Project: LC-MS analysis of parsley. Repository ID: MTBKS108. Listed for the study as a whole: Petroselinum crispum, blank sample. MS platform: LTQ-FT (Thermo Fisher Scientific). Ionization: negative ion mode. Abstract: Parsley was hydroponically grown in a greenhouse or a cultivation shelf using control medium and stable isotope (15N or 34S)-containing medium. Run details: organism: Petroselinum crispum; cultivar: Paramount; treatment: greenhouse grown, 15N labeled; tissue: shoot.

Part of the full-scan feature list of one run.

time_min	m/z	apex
38.32	1391.303	4.1e4
38.32	819.325	3.6e4
38.32	1031.288	2.8e4
38.32	927.260	1.9e4
38.35	361.097	6.9e4
38.35	559.167	4.2e4
38.35	873.336	3.9e4
38.35	799.361	3.5e4
38.35	725.194	3.1e4
38.35	973.451	2.2e4
38.35	509.216	1.7e4
38.35	461.167	1.6e4
38.39	1021.246	7.5e4
38.39	853.371	4.0e4
38.39	623.166	2.5e4
38.39	563.142	2.4e4
38.39	581.588	2.1e4
38.39	650.010	1.9e4
38.39	553.207	1.8e4
38.42	923.378	5.3e4
38.42	949.450	3.5e4
38.42	1027.387	2.9e4
38.42	775.360	2.8e4
38.42	1023.428	2.1e4
38.42	825.323	2.1e4
38.42	526.201	2.0e4
38.42	1051.295	1.7e4
38.42	690.633	1.6e4
38.42	899.413	1.6e4
38.42	973.376	1.6e4
38.46	509.152	8.6e4
38.46	625.178	6.8e4
38.46	899.377	6.2e4
38.46	977.387	5.8e4
38.46	879.333	5.8e4
38.46	465.162	4.3e4
38.46	875.413	3.2e4
38.46	953.424	2.8e4
38.46	925.450	2.5e4
38.46	949.376	2.4e4
38.46	1003.461	2.1e4
38.46	453.180	1.8e4
38.46	725.270	1.7e4
38.49	517.157	6.7e4
38.49	801.322	3.5e4
38.49	951.278	3.0e4
38.49	391.198	2.7e4
38.49	947.434	2.5e4
38.53	761.288	6.4e4
38.53	491.178	2.2e4
38.53	661.235	2.2e4
38.57	433.208	9.2e4
38.57	835.251	3.5e4
38.57	537.183	2.9e4
38.57	843.258	2.3e4
38.57	285.044	2.0e4
38.57	559.204	1.6e4
38.60	437.167	8.2e4
38.60	375.166	6.7e4
38.60	833.309	3.9e4
38.60	817.277	3.3e4
38.60	719.278	3.0e4
38.60	611.145	2.7e4
38.60	831.293	2.3e4
38.60	393.177	1.9e4
38.60	477.198	1.9e4
38.64	787.303	9.2e4
38.64	687.197	9.1e4
38.64	655.261	7.6e4
38.64	763.266	6.1e4
38.64	803.298	3.8e4
38.64	671.257	2.4e4
38.64	501.162	2.3e4
38.64	707.278	2.2e4
38.64	827.261	1.8e4
38.68	1163.332	2.0e4
38.71	1087.261	4.7e4
38.71	769.219	4.4e4
38.71	495.209	3.2e4
38.71	581.590	2.6e4
38.71	552.140	2.3e4
38.71	526.203	2.3e4
38.71	650.012	2.3e4
38.71	645.204	2.2e4
38.71	613.902	1.9e4
38.71	1011.210	1.8e4
38.75	1088.240	8.3e4
38.75	561.126	4.5e4
38.75	383.193	4.5e4
38.75	1095.300	3.4e4
38.75	477.104	3.0e4
38.75	1187.369	2.4e4
38.75	1169.286	2.2e4
38.75	1233.376	2.0e4
38.79	1263.365	7.8e4
38.79	1451.825	3.7e4
38.79	581.604	2.4e4
38.79	526.214	2.4e4
38.79	613.915	1.9e4
38.79	1381.255	1.8e4
38.79	1231.358	1.8e4
38.79	690.653	1.7e4
38.79	480.457	1.7e4
38.79	145.035	1.6e4
38.79	736.695	1.6e4
38.83	389.182	5.5e4
38.83	433.172	4.3e4
38.83	971.378	4.3e4
38.83	435.188	3.0e4
38.83	867.351	2.7e4
38.83	399.130	2.6e4
38.83	763.340	2.0e4
38.83	581.637	1.9e4
38.83	567.194	1.7e4
38.87	713.303	9.0e4
38.87	1165.385	6.4e4
38.87	821.381	4.3e4
38.87	1021.247	2.9e4
38.87	1191.400	2.8e4
38.87	745.202	2.3e4
38.87	563.162	2.2e4
38.87	1421.314	1.9e4
38.87	473.152	1.7e4
38.91	791.334	9.1e4
38.91	873.398	5.4e4
38.91	363.166	5.4e4
38.91	581.209	2.8e4
38.91	899.414	2.4e4
38.91	711.287	2.0e4
38.94	699.251	7.1e4
38.94	1135.374	2.6e4
38.94	739.187	2.1e4
38.94	1083.357	2.0e4
38.97	419.102	3.6e4
38.97	593.152	3.0e4
38.97	827.188	2.9e4
38.97	825.339	2.6e4
38.97	859.327	1.9e4
38.97	581.575	1.8e4
39.00	619.188	4.1e4
39.00	651.290	2.8e4
39.00	803.392	2.3e4
39.00	605.285	2.3e4
39.04	385.114	3.4e4
39.04	361.151	2.4e4
39.07	683.147	7.1e4
39.07	671.277	2.3e4
39.07	1239.435	2.0e4
39.07	493.193	1.7e4
39.10	639.157	5.3e4
39.10	817.219	3.3e4
39.10	665.194	2.7e4
39.10	521.188	2.3e4
39.10	1163.384	2.0e4
39.10	845.214	1.9e4
39.10	827.392	1.9e4
39.10	1263.436	1.8e4
39.10	581.612	1.7e4
39.10	825.376	1.6e4
39.14	335.135	5.5e4
39.14	519.245	4.3e4
39.14	799.361	1.7e4
39.18	361.151	3.7e4
39.18	483.209	1.8e4
39.18	543.136	1.6e4
39.21	449.109	6.4e4
39.21	551.178	4.9e4
39.21	489.162	2.8e4
39.21	517.157	2.4e4
39.21	431.156	2.2e4
39.21	1127.324	1.6e4
39.25	503.177	6.8e4
39.25	791.334	2.9e4
39.25	495.209	1.6e4
39.28	221.049	3.8e4
39.28	325.133	2.2e4
39.28	341.124	2.2e4
39.28	501.162	1.9e4
39.32	715.318	6.5e4
39.32	563.235	6.0e4
39.32	789.318	3.2e4
39.32	559.204	2.9e4
39.32	461.126	2.9e4
39.32	847.360	1.7e4
39.36	655.225	5.1e4
39.36	895.418	1.7e4
39.36	709.365	1.6e4
39.39	481.266	4.6e4
39.39	835.324	3.9e4
39.39	839.391	1.9e4
39.39	549.166	1.7e4
39.39	991.254	1.6e4
39.43	591.193	3.2e4
39.43	371.099	2.3e4
39.43	581.587	1.7e4
39.47	729.264	7.9e4
39.47	1027.329	5.1e4
39.47	355.104	2.0e4
39.47	371.135	1.9e4
39.51	1023.262	5.4e4
